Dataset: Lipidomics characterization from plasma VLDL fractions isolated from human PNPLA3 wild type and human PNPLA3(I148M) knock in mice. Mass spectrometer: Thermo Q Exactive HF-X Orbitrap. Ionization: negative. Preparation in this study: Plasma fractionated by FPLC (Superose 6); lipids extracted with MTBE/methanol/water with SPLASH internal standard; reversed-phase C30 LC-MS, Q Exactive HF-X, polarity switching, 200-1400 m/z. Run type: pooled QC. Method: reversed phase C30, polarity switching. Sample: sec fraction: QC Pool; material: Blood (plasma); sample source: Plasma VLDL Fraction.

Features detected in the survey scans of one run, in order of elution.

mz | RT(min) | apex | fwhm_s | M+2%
468.8970 | 21.20 | 8.2e4 | 10 | -
314.1089 | 21.22 | 1.4e5 | 21 | -
227.0281 | 21.22 | 1.1e5 | 56 | -
286.1161 | 21.22 | 1.0e5 | 20 | -
402.8852 | 21.22 | 9.8e4 | 11 | -
401.9256 | 21.22 | 9.4e4 | 11 | -
588.8350 | 21.22 | 9.3e4 | 19 | -
213.0990 | 21.22 | 7.7e4 | 11 | -
250.9644 | 21.23 | 2.0e5 | 18 | -
257.9394 | 21.23 | 1.1e5 | 20 | -
248.8273 | 21.23 | 1.1e5 | 26 | -
384.0836 | 21.23 | 1.0e5 | 65 | -
460.8917 | 21.23 | 9.2e4 | 21 | -
625.9050 | 21.23 | 6.6e4 | 4 | -
468.9418 | 21.25 | 2.8e5 | 18 | -
552.8770 | 21.25 | 2.5e5 | 24 | -
506.8971 | 21.25 | 2.1e5 | 20 | -
413.0907 | 21.25 | 1.9e5 | 19 | -
540.8581 | 21.25 | 1.6e5 | 32 | -
510.8822 | 21.25 | 1.4e5 | 17 | -
264.9344 | 21.25 | 1.2e5 | 11 | -
294.1793 | 21.25 | 1.2e5 | 50 | -
344.0908 | 21.25 | 1.1e5 | 17 | -
536.8849 | 21.25 | 1.0e5 | 17 | -
321.9442 | 21.25 | 1.0e5 | 10 | -
365.1348 | 21.25 | 9.8e4 | 18 | -
221.1541 | 21.25 | 9.7e4 | 27 | -
361.1482 | 21.25 | 7.8e4 | 5 | -
537.9013 | 21.25 | 7.5e4 | 9 | -
518.9159 | 21.26 | 2.6e5 | 130 | -
385.9393 | 21.26 | 2.3e5 | 12 | -
374.9070 | 21.26 | 2.2e5 | 11 | -
396.8913 | 21.26 | 1.3e5 | 12 | -
253.0889 | 21.26 | 1.3e5 | 32 | -
421.9424 | 21.26 | 1.1e5 | 34 | -
362.9414 | 21.26 | 1.1e5 | 18 | -
578.8690 | 21.26 | 1.1e5 | 10 | -
300.9763 | 21.26 | 1.0e5 | 11 | -
333.9383 | 21.26 | 1.0e5 | 12 | -
542.8549 | 21.26 | 9.5e4 | 14 | -
236.1055 | 21.26 | 9.4e4 | 18 | -
439.8888 | 21.26 | 9.3e4 | 27 | -
494.8528 | 21.26 | 8.2e4 | 8 | -
505.9034 | 21.26 | 6.5e4 | 9 | -
516.9188 | 21.27 | 2.5e5 | 47 | -
446.9062 | 21.27 | 1.5e5 | 13 | -
484.9548 | 21.27 | 1.5e5 | 21 | -
248.7291 | 21.27 | 1.4e5 | 18 | -
586.8381 | 21.27 | 1.2e5 | 10 | -
854.9616 | 21.27 | 1.2e5 | 15 | -
279.0095 | 21.27 | 1.1e5 | 19 | -
427.1567 | 21.27 | 9.8e4 | 11 | -
469.9134 | 21.27 | 9.5e4 | 11 | -
597.5462 | 21.27 | 9.5e4 | 8 | -
535.9354 | 21.27 | 9.5e4 | 15 | -
486.9522 | 21.27 | 9.0e4 | 30 | -
402.9849 | 21.27 | 8.9e4 | 16 | -
301.0769 | 21.27 | 8.6e4 | 18 | -
375.1520 | 21.27 | 8.0e4 | 8 | -
538.8611 | 21.29 | 2.2e5 | 20 | -
557.9174 | 21.29 | 1.1e5 | 16 | -
489.9299 | 21.29 | 1.1e5 | 10 | -
514.9217 | 21.29 | 9.8e4 | 10 | -
367.9069 | 21.29 | 9.7e4 | 22 | -
219.0983 | 21.29 | 9.0e4 | 42 | -
371.1687 | 21.29 | 8.5e4 | 17 | -
385.1347 | 21.29 | 8.5e4 | 8 | -
334.9974 | 21.29 | 8.4e4 | 8 | -
414.9848 | 21.29 | 7.6e4 | 9 | -
548.8828 | 21.29 | 7.1e4 | 15 | -
364.8781 | 21.29 | 7.0e4 | 5 | -
471.9428 | 21.29 | 6.9e4 | 8 | -
689.9603 | 21.29 | 6.8e4 | 6 | -
286.0270 | 21.30 | 9.1e4 | 19 | -
334.8978 | 21.30 | 8.9e4 | 5 | -
356.9821 | 21.30 | 7.0e4 | 9 | -
294.0975 | 21.32 | 1.0e5 | 23 | -
715.6140 | 21.32 | 8.5e4 | 24 | -
376.9043 | 21.32 | 6.8e4 | 10 | -
293.1027 | 21.33 | 9.1e4 | 10 | -
567.5365 | 21.33 | 9.0e4 | 12 | -
262.1237 | 21.33 | 8.4e4 | 35 | -
490.8590 | 21.33 | 8.4e4 | 8 | -
224.8910 | 21.36 | 1.6e5 | 18 | -
455.4113 | 21.36 | 9.5e4 | 10 | -
307.1093 | 21.38 | 1.1e5 | 15 | -
723.6862 | 21.38 | 7.9e4 | 5 | -
348.8697 | 21.39 | 2.2e5 | 5 | -
543.0273 | 21.39 | 2.0e5 | 37 | -
346.8718 | 21.39 | 2.0e5 | 5 | -
262.0753 | 21.39 | 1.2e5 | 12 | -
249.0230 | 21.39 | 1.2e5 | 55 | -
511.4736 | 21.39 | 1.1e5 | 17 | -
458.8949 | 21.39 | 9.8e4 | 17 | -
317.9656 | 21.41 | 1.2e5 | 12 | -
594.9639 | 21.41 | 9.8e4 | 36 | -
713.6216 | 21.41 | 7.8e4 | 11 | -
797.6036 | 21.42 | 1.3e5 | 22 | -
243.0604 | 21.44 | 8.5e4 | 12 | -
414.9844 | 21.44 | 6.6e4 | 5 | -
594.5913 | 21.44 | 6.5e4 | 9 | -
225.8969 | 21.45 | 1.3e5 | 31 | -
367.9070 | 21.45 | 1.1e5 | 6 | -
737.5807 | 21.45 | 1.0e5 | 10 | -
570.8903 | 21.45 | 9.4e4 | 16 | -
623.5992 | 21.45 | 9.2e4 | 14 | -
578.8698 | 21.45 | 8.5e4 | 5 | -
514.4546 | 21.45 | 7.9e4 | 12 | -
212.9106 | 21.47 | 2.3e5 | 5 | -
814.6012 | 21.47 | 1.0e5 | 16 | -
492.8557 | 21.47 | 8.3e4 | 13 | -
229.9375 | 21.47 | 7.9e4 | 5 | -
248.8268 | 21.48 | 8.3e4 | 6 | -
651.6308 | 21.48 | 7.8e4 | 12 | -
649.6512 | 21.50 | 1.4e5 | 21 | -
247.0940 | 21.50 | 8.9e4 | 9 | -
304.1266 | 21.50 | 6.9e4 | 14 | -
362.8761 | 21.51 | 1.1e5 | 21 | -
668.6274 | 21.51 | 9.6e4 | 11 | -
622.8617 | 21.51 | 6.5e4 | 5 | -
361.1485 | 21.53 | 8.9e4 | 9 | -
702.5879 | 21.54 | 1.0e5 | 10 | -
365.1351 | 21.54 | 9.3e4 | 22 | -
572.8881 | 21.54 | 7.7e4 | 14 | -
525.4710 | 21.54 | 7.5e4 | 6 | -
208.0493 | 21.56 | 1.1e5 | 17 | -
230.0414 | 21.56 | 9.0e4 | 33 | -
264.9342 | 21.56 | 7.2e4 | 10 | -
798.6070 | 21.57 | 1.2e5 | 20 | -
250.1588 | 21.57 | 9.5e4 | 16 | -
208.0725 | 21.57 | 8.2e4 | 13 | -
341.1580 | 21.59 | 1.1e5 | 10 | -
248.9447 | 21.60 | 2.7e5 | 12 | -
854.9617 | 21.60 | 8.7e4 | 14 | -
505.9034 | 21.60 | 7.8e4 | 9 | -
594.5922 | 21.60 | 6.8e4 | 9 | -
386.1299 | 21.62 | 1.0e5 | 31 | -
334.9976 | 21.62 | 7.8e4 | 9 | -
262.0752 | 21.63 | 1.2e5 | 5 | -
248.8303 | 21.63 | 1.1e5 | 54 | -
557.9169 | 21.63 | 9.7e4 | 8 | -
466.9450 | 21.63 | 9.4e4 | 11 | -
401.9259 | 21.63 | 8.6e4 | 10 | -
393.1301 | 21.63 | 8.1e4 | 6 | -
362.9415 | 21.63 | 7.9e4 | 3 | -
285.9673 | 21.65 | 1.3e5 | 16 | -
344.0907 | 21.65 | 1.1e5 | 18 | -
508.8686 | 21.65 | 9.5e4 | 13 | -
300.1317 | 21.65 | 6.2e4 | 5 | -
582.8811 | 21.68 | 9.7e4 | 5 | -
225.8969 | 21.68 | 9.3e4 | 18 | -
297.0817 | 21.68 | 8.4e4 | 10 | -
489.9301 | 21.68 | 8.2e4 | 11 | -
266.0751 | 21.68 | 7.9e4 | 8 | -
460.8919 | 21.68 | 7.4e4 | 7 | -
228.9939 | 21.68 | 7.0e4 | 28 | -
482.9576 | 21.69 | 1.5e5 | 83 | -
521.9145 | 21.69 | 1.5e5 | 22 | -
715.6138 | 21.69 | 1.0e5 | 26 | -
264.9342 | 21.69 | 1.0e5 | 13 | -
456.8982 | 21.69 | 9.3e4 | 22 | -
514.8941 | 21.69 | 8.6e4 | 9 | -
342.0532 | 21.69 | 8.4e4 | 26 | -
274.9766 | 21.69 | 8.0e4 | 5 | -
265.9506 | 21.69 | 6.7e4 | 8 | -
356.9790 | 21.69 | 6.2e4 | 18 | -
623.5992 | 21.70 | 8.5e4 | 6 | -
258.1213 | 21.70 | 7.9e4 | 11 | -
490.8589 | 21.70 | 7.8e4 | 13 | -
312.9190 | 21.70 | 6.7e4 | 8 | -
300.9765 | 21.72 | 1.0e5 | 10 | -
514.9218 | 21.72 | 1.0e5 | 12 | -
588.8351 | 21.72 | 9.1e4 | 6 | -
586.8377 | 21.73 | 1.0e5 | 20 | -
651.6304 | 21.73 | 9.4e4 | 16 | -
522.9117 | 21.73 | 8.8e4 | 28 | -
321.9443 | 21.73 | 8.2e4 | 11 | -
677.6831 | 21.73 | 7.1e4 | 10 | -
246.1212 | 21.73 | 7.0e4 | 10 | -
243.1175 | 21.73 | 6.8e4 | 9 | -
253.1446 | 21.75 | 2.8e5 | 171 | -
248.9490 | 21.75 | 1.9e5 | 6 | -
455.4112 | 21.75 | 1.3e5 | 23 | -
221.1545 | 21.75 | 1.1e5 | 16 | -
439.8891 | 21.75 | 9.7e4 | 13 | -
702.5881 | 21.75 | 7.8e4 | 11 | -
584.8414 | 21.75 | 6.8e4 | 5 | -
554.8739 | 21.76 | 1.6e5 | 19 | -
472.9360 | 21.76 | 1.1e5 | 31 | -
458.8951 | 21.76 | 1.1e5 | 10 | -
304.1265 | 21.76 | 8.9e4 | 13 | -
1029.8738 | 21.76 | 7.7e4 | 11 | -
262.0753 | 21.78 | 1.2e5 | 6 | -
440.4197 | 21.78 | 6.2e4 | 11 | -
690.9553 | 21.79 | 2.0e5 | 75 | -
303.1317 | 21.79 | 1.0e5 | 8 | -
248.8262 | 21.79 | 9.4e4 | 8 | -
249.2138 | 21.79 | 8.8e4 | 18 | -
300.1314 | 21.79 | 6.9e4 | 5 | -
361.1483 | 21.81 | 1.3e5 | 11 | -
